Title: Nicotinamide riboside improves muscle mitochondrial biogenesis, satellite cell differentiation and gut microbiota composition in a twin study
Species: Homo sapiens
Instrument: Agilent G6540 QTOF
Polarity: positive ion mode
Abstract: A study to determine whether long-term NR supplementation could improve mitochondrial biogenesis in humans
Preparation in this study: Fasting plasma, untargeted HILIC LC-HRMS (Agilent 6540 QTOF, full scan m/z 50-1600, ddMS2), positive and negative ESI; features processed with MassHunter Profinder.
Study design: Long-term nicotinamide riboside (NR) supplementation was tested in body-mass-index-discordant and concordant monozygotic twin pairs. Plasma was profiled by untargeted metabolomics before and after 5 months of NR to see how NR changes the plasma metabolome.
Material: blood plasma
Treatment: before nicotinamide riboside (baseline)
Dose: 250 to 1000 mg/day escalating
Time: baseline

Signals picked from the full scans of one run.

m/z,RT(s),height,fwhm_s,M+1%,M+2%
732.542,680,3.8e2,15,-,-
354.337,681,7.5e2,17,-,-
251.157,681,6.5e2,11,-,-
566.568,681,6.2e2,10,-,-
288.254,681,5.4e2,4,-,-
224.129,681,5.1e2,11,-,-
430.389,681,4.9e2,6,-,-
156.138,681,4.8e2,7,-,-
466.375,681,4.4e2,5,-,-
199.179,681,3.9e2,12,-,-
245.194,681,6.3e2,15,-,-
243.207,682,7.2e2,34,-,-
325.206,682,6.0e2,4,-,-
227.212,682,4.5e2,4,-,-
143.119,682,3.9e2,4,-,-
356.318,682,3.9e2,3,-,-
366.372,683,1.0e3,35,-,-
289.293,683,7.0e2,9,-,-
272.259,683,6.6e2,10,-,-
371.326,683,6.1e2,8,-,-
172.957,683,4.5e2,9,-,-
311.184,683,4.3e2,10,-,-
305.267,683,4.0e2,6,-,-
437.370,683,4.0e2,13,-,-
586.458,683,3.8e2,14,-,-
203.064,683,1.2e3,62,-,-
223.217,683,6.5e2,14,-,-
429.340,683,5.9e2,6,-,-
432.283,683,5.5e2,6,-,-
169.086,683,5.5e2,35,-,-
126.110,683,5.0e2,8,-,-
294.253,683,4.2e2,9,-,-
201.102,683,4.2e2,12,-,-
352.325,683,3.8e2,6,-,-
216.159,683,3.8e2,4,-,-
347.311,684,4.9e2,3,-,-
110.060,684,4.0e2,26,-,-
139.050,684,1.6e3,20,-,-
111.055,684,7.9e2,13,-,-
300.223,684,5.7e2,10,-,-
476.300,684,5.5e2,7,-,-
267.174,684,5.3e2,5,-,-
147.056,684,4.9e2,7,-,-
760.578,684,4.5e2,14,-,-
237.232,685,8.2e2,10,-,-
440.382,685,6.5e2,6,-,-
240.175,685,4.5e2,4,-,-
645.498,685,4.3e2,14,-,-
149.023,685,4.0e2,4,-,-
90.935,686,9.8e2,35,-,-
237.170,686,4.7e2,6,-,-
199.130,686,1.5e3,19,-,-
364.309,686,8.0e2,4,-,-
251.185,686,7.3e2,17,-,-
279.159,686,5.8e2,14,-,-
183.103,686,4.2e2,9,-,-
294.200,686,4.2e2,7,-,-
318.025,686,4.0e2,8,-,-
256.228,687,5.2e2,15,-,-
369.349,687,4.0e2,8,-,-
230.176,687,8.3e2,5,-,-
347.316,687,7.9e2,7,-,-
213.196,687,7.2e2,28,-,-
432.277,687,4.7e2,9,-,-
280.238,687,4.6e2,13,-,-
380.301,687,3.7e2,6,-,-
137.070,688,8.3e2,15,-,-
256.179,688,5.6e2,5,-,-
172.169,688,5.6e2,18,-,-
453.345,688,4.1e2,12,-,-
166.123,688,4.0e2,4,-,-
349.293,688,3.7e2,5,-,-
171.149,689,5.8e2,23,-,-
272.256,689,5.4e2,4,-,-
498.411,689,4.3e2,6,-,-
150.074,689,4.2e2,3,-,-
356.317,689,4.0e2,10,-,-
123.055,690,5.4e2,11,-,-
196.128,691,5.2e2,4,-,-
383.398,691,5.2e2,22,-,-
229.119,691,4.2e2,9,-,-
266.224,691,7.2e2,5,-,-
138.055,691,4.9e2,6,-,-
230.174,692,7.5e2,10,-,-
209.162,692,6.6e2,9,-,-
297.242,692,4.3e2,12,-,-
142.122,692,5.7e2,4,-,-
216.195,692,5.5e2,15,-,-
268.138,692,4.8e2,5,-,-
178.159,693,1.0e3,25,-,-
136.050,693,8.4e2,18,-,-
213.144,693,7.1e2,7,-,-
440.376,693,5.9e2,6,-,-
422.350,693,5.4e2,21,-,-
126.110,693,5.3e2,13,-,-
340.285,693,4.0e2,4,-,-
169.132,693,3.8e2,4,-,-
227.173,694,1.9e3,35,-,-
74.096,694,6.3e2,6,-,-
199.181,694,5.6e2,6,-,-
344.229,694,5.5e2,7,-,-
172.956,694,5.4e2,13,-,-
484.409,694,4.9e2,6,-,-
125.070,694,4.2e2,18,-,-
131.163,694,6.0e2,3,-,-
198.186,694,4.5e2,5,-,-
397.336,694,3.8e2,7,-,-
378.323,695,9.3e2,9,-,-
392.288,695,6.5e2,4,-,-
92.933,695,6.3e2,6,-,-
283.175,695,5.7e2,13,-,-
408.331,695,5.5e2,9,-,-
212.117,695,3.9e2,6,-,-
432.283,695,3.7e2,3,-,-
429.340,696,7.8e2,23,-,-
453.345,696,6.8e2,3,-,-
352.318,696,5.0e2,4,-,-
156.136,696,4.3e2,9,-,-
394.165,697,7.8e2,20,-,-
138.101,697,5.5e2,8,-,-
167.154,697,4.6e2,18,-,-
311.182,697,4.2e2,6,-,-
343.296,697,9.3e2,21,-,-
484.384,697,4.5e2,5,-,-
366.321,697,4.2e2,3,-,-
213.146,698,8.9e2,4,-,-
313.329,698,5.0e2,21,-,-
170.117,698,3.8e2,10,-,-
508.543,698,6.7e2,9,-,-
454.373,698,6.1e2,6,-,-
665.460,698,5.9e2,36,-,-
133.076,698,5.2e2,15,-,-
124.039,698,5.0e2,23,-,-
282.277,699,1.4e3,3,-,-
406.202,699,5.5e2,9,-,-
272.256,699,5.0e2,6,-,-
133.103,699,4.3e2,9,-,-
277.199,700,7.3e2,26,-,-
193.146,700,5.6e2,9,-,-
142.122,700,4.2e2,7,-,-
193.142,700,7.2e2,43,-,-
251.185,700,7.2e2,4,-,-
410.347,700,5.8e2,24,-,-
252.205,700,5.2e2,5,-,-
128.106,700,4.9e2,4,-,-
294.253,700,4.7e2,12,-,-
182.136,700,4.6e2,15,-,-
131.081,700,4.4e2,9,-,-
150.075,700,4.4e2,10,-,-
226.123,701,6.1e2,31,-,-
255.207,701,5.4e2,10,-,-
337.326,702,1.0e3,5,-,-
440.381,702,6.0e2,4,-,-
300.206,702,5.0e2,6,-,-
227.210,702,4.7e2,4,-,-
629.503,702,4.9e2,37,-,-
563.463,702,4.6e2,6,-,-
227.171,703,1.9e3,7,-,-
334.308,703,7.8e2,26,-,-
172.097,703,5.7e2,7,-,-
171.102,703,4.8e2,8,-,-
223.179,703,4.7e2,5,-,-
438.341,703,4.6e2,8,-,-
235.133,703,4.6e2,7,-,-
272.227,703,4.5e2,8,-,-
367.375,703,4.2e2,25,-,-
268.138,703,4.1e2,5,-,-
211.142,703,4.0e2,11,-,-
358.367,703,4.0e2,4,-,-
200.200,703,3.8e2,4,-,-
223.990,703,6.5e2,18,-,-
297.240,703,5.4e2,4,-,-
369.346,703,5.2e2,20,-,-
267.226,703,5.0e2,5,-,-
426.366,703,4.6e2,5,-,-
214.181,704,8.7e2,21,-,-
601.468,704,5.5e2,13,-,-
786.204,705,3.9e2,18,-,-
432.282,705,3.7e2,7,-,-
72.044,706,8.4e2,4,-,-
240.198,706,7.1e2,5,-,-
152.118,706,6.8e2,10,-,-
400.304,706,4.5e2,10,-,-
349.293,706,4.0e2,12,-,-
195.185,706,9.4e2,7,-,-
319.285,706,6.5e2,13,-,-
466.377,706,5.8e2,8,-,-
169.132,706,5.2e2,13,-,-
326.199,706,5.1e2,7,-,-
347.317,706,4.3e2,8,-,-
224.129,707,8.2e2,16,-,-
347.314,707,6.8e2,27,-,-
279.161,708,6.9e2,10,-,-
200.165,708,6.3e2,8,-,-
679.509,708,4.9e2,6,-,-
356.078,708,4.9e2,10,-,-
309.227,708,4.5e2,7,-,-
312.159,708,4.5e2,4,-,-
396.356,708,6.5e2,13,-,-
364.307,708,6.1e2,18,-,-
